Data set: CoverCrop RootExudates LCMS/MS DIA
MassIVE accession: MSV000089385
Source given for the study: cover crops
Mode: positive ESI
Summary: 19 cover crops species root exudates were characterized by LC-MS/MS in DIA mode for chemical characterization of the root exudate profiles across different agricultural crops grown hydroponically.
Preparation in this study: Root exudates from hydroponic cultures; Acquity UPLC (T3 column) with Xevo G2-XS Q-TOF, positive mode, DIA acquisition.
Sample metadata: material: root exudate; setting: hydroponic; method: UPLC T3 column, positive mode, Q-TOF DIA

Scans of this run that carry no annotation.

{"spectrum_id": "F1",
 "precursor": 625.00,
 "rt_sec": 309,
 "Mz": [613.3288, 611.3251, 598.3495, 597.3460, 576.4095, 564.3804, 563.3777, 451.2974, 450.2937, 428.2300, 422.1168, 421.1114, 405.2458, 367.2086, 365.1929, 311.1829, 298.2164, 226.1596, 207.0661, 161.0603, 149.0234, 135.0811, 133.0877, 128.0635, 123.0818, 114.0915, 105.0700, 91.0545],
 "intensity": [10.7, 30.2, 23.8, 87.4, 11.0, 28.0, 100.0, 22.8, 95.4, 19.3, 12.3, 12.6, 11.5, 22.8, 20.0, 12.6, 10.7, 11.6, 15.6, 13.2, 27.4, 10.9, 11.6, 10.7, 10.8, 15.5, 12.8, 18.4]}

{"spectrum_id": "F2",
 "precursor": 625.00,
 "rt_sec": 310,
 "Mz": [619.3135, 611.3256, 598.3500, 597.3467, 564.3809, 563.3785, 497.2009, 463.3253, 451.2972, 450.2939, 431.1696, 428.2304, 422.1161, 405.2461, 367.2084, 365.1938, 298.2180, 255.0675, 226.1602, 207.0663, 161.0606, 149.0241, 135.0814, 123.0812, 115.0546, 114.0914, 105.0706, 91.0549],
 "intensity": [11.2, 27.2, 27.0, 100.0, 26.1, 88.2, 9.2, 14.9, 13.8, 62.3, 12.6, 9.9, 10.7, 11.4, 19.3, 19.7, 13.9, 9.9, 12.3, 11.9, 15.0, 19.3, 9.7, 9.0, 10.0, 13.1, 11.1, 16.5]}

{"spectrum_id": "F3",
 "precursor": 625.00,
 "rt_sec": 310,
 "Mz": [619.3114, 611.3246, 598.3496, 597.3464, 564.3812, 563.3782, 463.3248, 450.2936, 431.1678, 425.2153, 422.1177, 405.2462, 367.2096, 365.1936, 298.2170, 255.0666, 226.1589, 214.1582, 211.1361, 207.0662, 185.1218, 161.0603, 149.0241, 135.0812, 115.0545, 114.0919, 105.0699, 91.0543],
 "intensity": [9.5, 23.7, 26.6, 100.0, 15.4, 56.5, 16.0, 24.9, 9.2, 8.1, 9.7, 9.0, 17.2, 14.5, 14.9, 7.8, 13.0, 8.2, 8.9, 9.2, 8.0, 14.2, 16.3, 7.2, 7.8, 11.0, 8.4, 13.2]}

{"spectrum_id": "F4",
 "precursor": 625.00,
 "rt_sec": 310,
 "Mz": [619.3136, 611.3252, 598.3503, 597.3469, 564.3814, 563.3782, 463.3257, 450.2944, 425.2154, 422.1184, 405.2462, 367.2093, 365.1941, 298.2176, 226.1595, 214.1591, 211.1373, 210.1291, 207.0662, 185.1203, 161.0601, 149.0237, 135.0816, 123.0814, 115.0548, 114.0920, 105.0705, 91.0546],
 "intensity": [9.9, 22.8, 27.3, 100.0, 9.6, 36.1, 19.0, 9.8, 10.6, 9.8, 6.9, 18.5, 10.0, 16.4, 16.7, 13.5, 9.0, 7.0, 8.0, 12.5, 15.9, 15.1, 7.1, 7.2, 7.4, 10.8, 8.4, 13.2]}

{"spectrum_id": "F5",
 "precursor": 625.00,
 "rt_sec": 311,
 "Mz": [619.3123, 611.3251, 598.3494, 597.3462, 563.3775, 463.3256, 425.2151, 422.1168, 405.2460, 367.2091, 298.2171, 238.1593, 226.1595, 216.1390, 214.1592, 211.1366, 210.1312, 207.0662, 185.1205, 161.0600, 149.0237, 135.0804, 119.0856, 115.0545, 114.0917, 105.0700, 100.1127, 91.0547],
 "intensity": [10.1, 30.8, 27.2, 100.0, 23.7, 26.1, 15.8, 14.3, 8.2, 26.1, 19.5, 9.2, 20.5, 8.7, 21.9, 10.9, 9.9, 10.1, 20.6, 17.8, 18.3, 8.3, 8.6, 9.2, 13.0, 9.8, 9.0, 17.0]}

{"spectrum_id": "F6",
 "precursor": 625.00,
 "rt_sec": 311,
 "Mz": [619.3141, 611.3251, 598.3495, 597.3458, 563.3767, 464.3258, 463.3248, 425.2145, 422.1167, 367.2092, 298.2171, 266.2487, 255.0666, 238.1588, 226.1594, 216.1390, 214.1591, 211.1361, 207.0659, 185.1206, 161.0599, 149.0237, 135.0812, 115.0545, 114.0913, 105.0701, 100.1125, 91.0545],
 "intensity": [15.8, 43.9, 27.6, 100.0, 22.4, 12.7, 42.3, 24.0, 26.5, 48.5, 27.6, 12.3, 13.1, 18.5, 34.8, 12.3, 29.6, 12.7, 16.6, 26.7, 27.4, 30.9, 14.8, 14.3, 18.8, 15.0, 13.3, 28.0]}

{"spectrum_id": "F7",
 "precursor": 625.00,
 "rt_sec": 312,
 "Mz": [619.3140, 611.3253, 597.3464, 563.3770, 481.1409, 463.3255, 425.2166, 422.1129, 369.2242, 367.2094, 298.2168, 277.1417, 266.2483, 255.0660, 238.1596, 226.1596, 214.1594, 207.0669, 185.1216, 161.0601, 149.0240, 135.0817, 128.0631, 115.0541, 114.0916, 105.0705, 100.1123, 91.0546],
 "intensity": [35.7, 64.6, 95.2, 41.8, 30.4, 62.9, 31.7, 62.9, 54.7, 100.0, 44.5, 26.2, 25.9, 27.1, 38.5, 87.9, 36.1, 34.0, 33.8, 43.7, 62.9, 30.9, 25.0, 25.2, 42.8, 28.9, 25.0, 50.7]}

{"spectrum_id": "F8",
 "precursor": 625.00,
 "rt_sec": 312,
 "Mz": [619.3136, 611.3260, 597.3460, 563.3771, 481.1410, 463.3257, 461.2364, 422.1100, 414.2824, 395.1682, 369.2249, 367.2093, 331.2090, 298.2173, 277.1432, 255.0665, 238.1590, 227.1660, 226.1594, 207.0664, 161.0603, 149.0238, 135.0817, 119.0858, 115.0544, 114.0916, 105.0702, 91.0543],
 "intensity": [29.2, 36.4, 34.5, 44.8, 37.6, 32.7, 23.9, 57.7, 24.8, 24.6, 100.0, 89.2, 25.4, 35.3, 23.6, 26.2, 36.5, 22.7, 95.8, 28.7, 31.5, 51.2, 26.0, 22.5, 23.7, 38.5, 27.2, 42.8]}

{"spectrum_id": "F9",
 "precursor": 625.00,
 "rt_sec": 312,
 "Mz": [619.3142, 563.3769, 481.1409, 461.2372, 422.1081, 414.2833, 395.1683, 370.2299, 369.2247, 367.2087, 331.2086, 298.2175, 279.0947, 277.1428, 269.0456, 255.0661, 238.1593, 227.1664, 226.1594, 207.0659, 161.0601, 149.0232, 135.0820, 131.0850, 115.0547, 114.0917, 105.0704, 91.0546],
 "intensity": [15.4, 38.0, 19.0, 17.0, 24.1, 19.4, 12.2, 19.6, 100.0, 43.5, 16.4, 20.6, 11.8, 15.0, 11.5, 14.8, 23.4, 13.8, 56.9, 16.5, 12.9, 24.8, 12.5, 11.5, 14.1, 25.6, 16.2, 24.7]}

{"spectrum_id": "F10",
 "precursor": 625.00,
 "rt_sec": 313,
 "Mz": [619.3118, 564.3806, 563.3771, 481.1419, 461.2368, 422.1083, 414.2830, 385.1902, 370.2299, 369.2251, 367.2096, 331.2099, 298.2166, 277.1426, 275.2032, 255.0656, 238.1597, 227.1668, 226.1594, 207.0665, 161.0607, 149.0235, 135.0822, 119.0857, 115.0549, 114.0917, 105.0704, 91.0545],
 "intensity": [8.8, 11.2, 39.7, 8.1, 15.5, 8.4, 12.1, 10.1, 20.0, 100.0, 22.0, 13.6, 14.3, 9.1, 8.8, 8.3, 16.5, 8.9, 36.4, 9.3, 8.9, 15.1, 8.5, 8.6, 9.1, 18.9, 11.5, 12.9]}

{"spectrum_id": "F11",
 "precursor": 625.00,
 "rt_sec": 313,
 "Mz": [619.3122, 564.3803, 563.3773, 461.2357, 450.2437, 414.2832, 385.1898, 370.2283, 369.2247, 367.2091, 331.2090, 298.2169, 277.1422, 275.2020, 238.1595, 227.1665, 226.1592, 216.1394, 207.0663, 161.0603, 149.0238, 131.0853, 128.0627, 119.0857, 115.0550, 114.0916, 105.0701, 91.0544],
 "intensity": [7.3, 13.1, 48.1, 13.2, 7.4, 6.8, 10.3, 18.3, 100.0, 13.0, 17.3, 14.4, 6.7, 8.2, 14.1, 7.5, 30.4, 6.1, 7.4, 8.3, 15.4, 6.9, 6.3, 8.4, 7.9, 18.3, 9.1, 12.0]}

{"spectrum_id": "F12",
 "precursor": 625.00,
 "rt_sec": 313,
 "Mz": [619.3138, 564.3817, 563.3777, 535.2526, 461.2359, 450.2431, 385.1904, 370.2285, 369.2249, 367.2099, 331.2095, 298.2166, 275.2027, 238.1599, 227.1670, 226.1595, 216.1389, 207.0660, 161.0603, 149.0239, 131.0852, 128.0626, 119.0857, 115.0546, 114.0917, 105.0705, 100.1125, 91.0545],
 "intensity": [7.8, 19.0, 62.5, 9.2, 11.4, 11.8, 10.3, 19.7, 100.0, 12.8, 25.1, 17.9, 8.6, 15.6, 8.4, 34.7, 8.1, 9.4, 10.8, 18.5, 7.4, 7.7, 9.1, 8.8, 20.0, 11.4, 7.6, 13.4]}

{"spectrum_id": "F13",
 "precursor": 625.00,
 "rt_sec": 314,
 "Mz": [619.3141, 576.4096, 564.3811, 563.3784, 535.2520, 450.2445, 419.0901, 370.2293, 369.2252, 367.2086, 349.2005, 331.2093, 298.2169, 292.2285, 238.1590, 227.1686, 226.1593, 216.1386, 207.0657, 161.0602, 149.0238, 135.0814, 119.0858, 115.0547, 114.0919, 105.0706, 100.1126, 91.0548],
 "intensity": [12.4, 12.7, 28.6, 94.5, 15.1, 24.0, 11.4, 20.1, 100.0, 16.5, 13.9, 42.7, 33.4, 11.6, 18.2, 12.8, 48.4, 12.7, 14.9, 20.2, 32.8, 11.9, 12.3, 13.5, 28.3, 15.2, 12.6, 20.9]}

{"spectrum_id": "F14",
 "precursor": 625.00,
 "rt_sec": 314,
 "Mz": [619.3152, 576.4088, 564.3802, 563.3782, 535.2529, 450.2450, 419.0896, 369.2252, 367.2111, 349.1983, 331.2096, 298.2170, 298.1638, 238.1585, 226.1595, 216.1389, 207.0663, 161.0604, 149.0239, 148.0409, 146.0607, 135.0824, 130.0298, 115.0553, 114.0918, 105.0701, 100.1123, 91.0545],
 "intensity": [13.8, 14.1, 26.9, 100.0, 13.5, 32.7, 16.1, 50.0, 15.9, 12.5, 41.8, 34.7, 14.2, 14.0, 39.6, 16.4, 14.5, 22.9, 34.3, 13.3, 11.9, 13.1, 15.6, 12.9, 26.9, 14.4, 14.4, 19.2]}

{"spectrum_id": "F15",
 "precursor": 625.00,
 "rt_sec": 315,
 "Mz": [619.3134, 564.3807, 563.3776, 450.7444, 450.2435, 419.0897, 394.2572, 369.2246, 367.2095, 331.2091, 298.2169, 298.1635, 238.1598, 226.1594, 216.1390, 207.0668, 161.0600, 149.0237, 148.0403, 146.0605, 135.0809, 133.0877, 130.0294, 115.0539, 114.0917, 105.0700, 100.1124, 91.0546],
 "intensity": [12.5, 29.8, 100.0, 15.2, 43.8, 16.7, 12.3, 20.5, 13.8, 39.2, 34.1, 13.7, 13.7, 29.6, 14.1, 14.1, 22.6, 32.9, 16.3, 13.6, 11.8, 15.6, 17.8, 11.4, 23.4, 12.2, 13.1, 18.3]}

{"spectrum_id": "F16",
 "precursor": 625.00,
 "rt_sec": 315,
 "Mz": [619.3890, 619.3131, 564.3810, 563.3776, 450.7454, 450.2444, 419.0902, 394.2563, 369.2244, 367.2098, 340.2274, 331.2097, 298.2172, 263.2116, 226.1597, 216.1389, 207.0662, 184.0748, 161.0603, 149.0242, 148.0403, 133.0886, 130.0296, 128.0626, 114.0919, 105.0704, 100.1124, 91.0546],
 "intensity": [12.3, 16.2, 28.8, 100.0, 16.4, 48.0, 13.3, 15.1, 12.7, 17.5, 11.6, 50.9, 40.4, 11.9, 25.3, 16.8, 14.4, 12.1, 24.8, 39.0, 19.7, 19.8, 24.8, 12.9, 21.0, 12.4, 13.4, 17.9]}

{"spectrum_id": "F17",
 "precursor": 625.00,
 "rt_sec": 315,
 "Mz": [619.3906, 619.3127, 587.2887, 564.3806, 563.3774, 450.7447, 450.2441, 394.2566, 369.2244, 367.2096, 340.2279, 332.2137, 331.2092, 298.2170, 263.2125, 226.1595, 216.1386, 207.0663, 161.0606, 149.0241, 148.0403, 135.0813, 133.0862, 130.0296, 115.0546, 114.0916, 105.0703, 91.0547],
 "intensity": [18.9, 29.5, 20.3, 26.5, 100.0, 15.7, 42.9, 23.3, 22.9, 35.1, 15.3, 16.9, 96.2, 52.1, 21.4, 34.9, 22.4, 19.7, 32.5, 56.1, 30.3, 17.6, 19.1, 34.7, 16.1, 30.1, 15.1, 24.3]}

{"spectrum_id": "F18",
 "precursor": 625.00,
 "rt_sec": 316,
 "Mz": [620.3168, 619.3891, 619.3132, 587.2868, 564.3828, 563.3776, 450.2435, 394.2568, 369.2250, 367.2097, 332.2136, 331.2093, 308.2227, 298.2169, 263.2122, 238.1606, 226.1590, 216.1385, 207.0664, 161.0602, 149.0238, 148.0402, 135.0813, 130.0295, 115.0543, 114.0915, 105.0702, 91.0548],
 "intensity": [12.2, 12.0, 32.8, 20.1, 12.0, 41.9, 16.9, 14.6, 30.3, 37.8, 14.9, 100.0, 13.9, 31.6, 20.0, 13.0, 30.9, 12.5, 15.4, 24.3, 38.7, 21.3, 12.5, 24.0, 11.6, 22.1, 12.9, 18.5]}

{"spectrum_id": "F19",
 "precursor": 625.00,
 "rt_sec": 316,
 "Mz": [620.3160, 619.3138, 587.2878, 563.3790, 486.3581, 479.1544, 421.1123, 369.2250, 367.2094, 332.2135, 331.2098, 308.2227, 298.2176, 290.2118, 263.2132, 238.1603, 229.0489, 226.1597, 224.1434, 207.0659, 161.0604, 149.0241, 148.0407, 135.0808, 130.0289, 114.0918, 105.0702, 91.0546],
 "intensity": [14.0, 38.7, 27.7, 18.6, 11.0, 12.6, 11.2, 39.6, 37.4, 15.4, 100.0, 30.2, 17.4, 18.4, 14.1, 11.9, 11.2, 30.5, 10.9, 15.8, 19.5, 30.1, 12.3, 11.9, 13.9, 18.6, 11.7, 16.3]}

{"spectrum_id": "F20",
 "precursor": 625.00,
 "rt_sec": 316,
 "Mz": [620.3159, 619.3129, 588.2900, 587.2872, 486.3578, 479.1530, 370.2285, 369.2244, 367.2093, 332.2130, 331.2095, 309.2249, 308.2224, 299.1286, 290.2120, 265.1079, 238.1600, 229.0483, 226.1591, 224.1443, 207.0663, 161.0602, 149.0237, 135.0810, 115.0545, 114.0916, 105.0705, 91.0546],
 "intensity": [15.1, 43.0, 11.1, 29.8, 24.2, 15.0, 10.5, 54.0, 35.6, 15.3, 100.0, 10.5, 54.3, 13.1, 36.5, 10.6, 10.3, 10.9, 29.2, 12.0, 15.1, 14.6, 21.0, 12.4, 10.2, 17.2, 10.3, 14.4]}

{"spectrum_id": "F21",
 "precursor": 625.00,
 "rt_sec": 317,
 "Mz": [620.3169, 619.3140, 588.2894, 587.2867, 487.3605, 486.3579, 479.1544, 369.2253, 367.2092, 332.2134, 331.2099, 309.2255, 308.2227, 299.1285, 291.2124, 290.2121, 265.1088, 238.1597, 229.0481, 226.1596, 224.1439, 207.0660, 161.0606, 149.0240, 135.0811, 115.0545, 114.0916, 91.0545],
 "intensity": [16.0, 44.4, 10.7, 31.8, 11.3, 36.1, 12.2, 47.9, 34.5, 15.9, 100.0, 13.0, 70.6, 12.7, 9.7, 47.3, 9.6, 10.1, 10.2, 22.3, 9.7, 12.6, 10.1, 16.0, 10.4, 10.1, 14.5, 12.8]}

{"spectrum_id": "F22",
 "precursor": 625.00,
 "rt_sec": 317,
 "Mz": [620.3161, 619.3128, 588.2906, 587.2863, 563.3764, 487.3610, 486.3576, 479.1543, 369.2244, 367.2090, 332.2128, 331.2094, 309.2255, 308.2224, 299.1275, 290.2119, 263.1265, 238.1590, 229.0490, 226.1591, 207.0662, 165.0693, 149.0238, 135.0812, 115.0542, 114.0917, 105.0697, 91.0544],
 "intensity": [18.8, 50.7, 14.2, 36.6, 9.5, 12.6, 40.4, 9.9, 30.1, 33.1, 15.4, 100.0, 11.6, 57.8, 9.7, 39.9, 8.3, 11.2, 9.7, 18.2, 11.7, 8.5, 11.5, 9.2, 8.2, 12.3, 8.1, 10.9]}

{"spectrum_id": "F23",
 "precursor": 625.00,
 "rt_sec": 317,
 "Mz": [620.3159, 619.3131, 588.2897, 587.2875, 563.3769, 487.3603, 486.3578, 479.1537, 369.2245, 367.2090, 332.2126, 331.2095, 309.2254, 308.2225, 290.2121, 263.1258, 238.1603, 229.0484, 226.1593, 207.0659, 165.0710, 149.0239, 136.0763, 135.0812, 115.0550, 114.0915, 105.0703, 91.0545],
 "intensity": [20.3, 57.4, 14.6, 41.5, 12.5, 9.6, 30.9, 8.2, 15.0, 31.2, 16.2, 100.0, 7.8, 34.8, 24.0, 8.4, 14.1, 7.0, 17.5, 9.7, 6.3, 9.6, 6.0, 7.1, 7.2, 11.5, 7.5, 9.6]}

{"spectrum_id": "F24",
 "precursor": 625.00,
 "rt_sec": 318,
 "Mz": [620.3171, 619.3131, 588.2900, 587.2870, 564.3806, 563.3779, 486.3586, 479.1531, 369.2247, 367.2100, 332.2130, 331.2096, 308.2232, 263.1262, 238.1604, 229.0496, 226.1597, 211.1367, 210.1286, 207.0667, 149.0242, 135.0813, 133.0893, 119.0863, 115.0546, 114.0919, 105.0706, 91.0546],
 "intensity": [18.6, 51.7, 13.5, 37.0, 6.8, 23.3, 12.5, 7.6, 6.5, 23.0, 16.7, 100.0, 7.3, 10.5, 15.8, 5.3, 18.8, 7.5, 6.1, 8.6, 7.4, 5.2, 5.6, 5.3, 5.4, 10.6, 6.0, 7.9]}

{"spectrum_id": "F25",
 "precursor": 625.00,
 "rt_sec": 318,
 "Mz": [620.3150, 619.3120, 588.2896, 587.2866, 564.3801, 563.3773, 486.3573, 479.1526, 475.1948, 464.3080, 423.3610, 394.2561, 369.2242, 367.2087, 332.2123, 331.2092, 263.1259, 238.1597, 226.1589, 211.1364, 210.1292, 207.0665, 149.0245, 135.0813, 119.0857, 114.0919, 105.0708, 91.0543],
 "intensity": [13.2, 37.0, 9.2, 26.7, 10.2, 37.9, 6.3, 10.0, 5.8, 8.0, 5.2, 7.4, 5.4, 23.4, 15.7, 100.0, 12.0, 17.9, 18.1, 6.3, 6.8, 7.5, 7.3, 5.7, 5.6, 11.4, 5.8, 8.7]}

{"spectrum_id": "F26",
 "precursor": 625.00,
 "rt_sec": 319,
 "Mz": [620.3164, 619.3121, 587.2869, 564.3810, 563.3775, 479.1526, 475.1940, 464.3096, 423.3618, 394.2556, 367.2089, 353.0724, 332.2126, 331.2094, 292.2274, 263.1259, 238.1593, 226.1592, 210.1293, 207.0661, 184.0743, 149.0236, 135.0807, 119.0853, 115.0545, 114.0913, 105.0703, 91.0544],
 "intensity": [7.7, 21.4, 16.5, 14.2, 49.3, 12.4, 6.7, 9.3, 6.4, 9.4, 29.5, 6.2, 15.8, 100.0, 8.7, 13.0, 20.3, 18.3, 6.2, 7.8, 6.4, 7.9, 6.0, 6.1, 6.4, 12.9, 7.3, 9.8]}

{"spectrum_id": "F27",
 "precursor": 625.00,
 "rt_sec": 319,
 "Mz": [619.3134, 587.2875, 564.3811, 563.3779, 479.1531, 475.1942, 472.2557, 464.3090, 451.2774, 394.2571, 368.2132, 367.2093, 332.2127, 331.2093, 329.1927, 292.2267, 263.1261, 238.1598, 226.1597, 207.0665, 184.0737, 149.0242, 135.0813, 119.0855, 115.0544, 114.0917, 105.0704, 91.0546],
 "intensity": [10.7, 8.2, 16.4, 55.3, 13.5, 9.1, 9.5, 10.5, 7.1, 9.7, 7.5, 35.9, 16.5, 100.0, 7.5, 9.0, 12.6, 20.0, 21.5, 8.2, 8.5, 7.3, 6.9, 7.0, 6.8, 15.5, 7.5, 10.8]}

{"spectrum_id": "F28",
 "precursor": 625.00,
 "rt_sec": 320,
 "Mz": [564.3810, 563.3780, 479.1533, 475.1945, 472.2565, 464.3079, 451.2772, 423.2005, 394.2553, 368.2128, 367.2088, 332.2124, 331.2091, 329.1946, 292.2279, 263.1260, 255.0660, 238.1596, 226.1595, 207.0673, 184.1332, 184.0739, 149.0244, 119.0857, 115.0545, 114.0919, 105.0705, 91.0549],
 "intensity": [15.8, 55.2, 10.4, 10.3, 11.6, 8.6, 10.2, 7.2, 6.2, 6.3, 32.7, 16.3, 100.0, 7.4, 6.2, 11.0, 6.7, 16.6, 26.0, 7.4, 8.6, 6.7, 6.3, 6.4, 6.6, 15.9, 7.6, 10.1]}

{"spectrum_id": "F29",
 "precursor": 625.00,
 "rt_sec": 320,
 "Mz": [564.3806, 563.3777, 479.1520, 475.1949, 472.2561, 471.2221, 469.2419, 464.3085, 451.2784, 423.2001, 367.2092, 332.2123, 331.2093, 329.1939, 263.1261, 255.0657, 238.1597, 227.1648, 226.1595, 207.0659, 184.1337, 184.0747, 135.0812, 119.0861, 115.0543, 114.0915, 105.0705, 91.0545],
 "intensity": [16.7, 59.1, 8.3, 16.1, 17.9, 7.0, 9.9, 8.7, 13.0, 8.0, 31.7, 16.3, 100.0, 7.0, 13.0, 11.6, 13.0, 6.8, 35.6, 6.6, 12.0, 7.0, 7.7, 7.2, 7.1, 17.3, 7.7, 11.4]}

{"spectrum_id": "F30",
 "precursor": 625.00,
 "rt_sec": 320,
 "Mz": [564.3801, 563.3778, 479.1536, 475.1943, 472.7591, 472.2555, 469.2426, 464.3095, 451.2795, 367.2090, 361.0102, 332.2124, 331.2094, 329.1934, 263.1261, 255.0658, 238.1604, 227.1651, 226.1594, 199.0765, 184.1336, 165.0691, 137.0241, 135.0810, 115.0544, 114.0921, 105.0700, 91.0545],
 "intensity": [17.0, 60.6, 8.1, 22.0, 12.4, 29.1, 14.8, 9.4, 14.4, 34.4, 12.0, 14.9, 100.0, 9.1, 16.1, 22.9, 13.6, 8.9, 41.3, 8.6, 14.7, 7.7, 8.7, 9.0, 9.2, 20.2, 8.5, 13.2]}
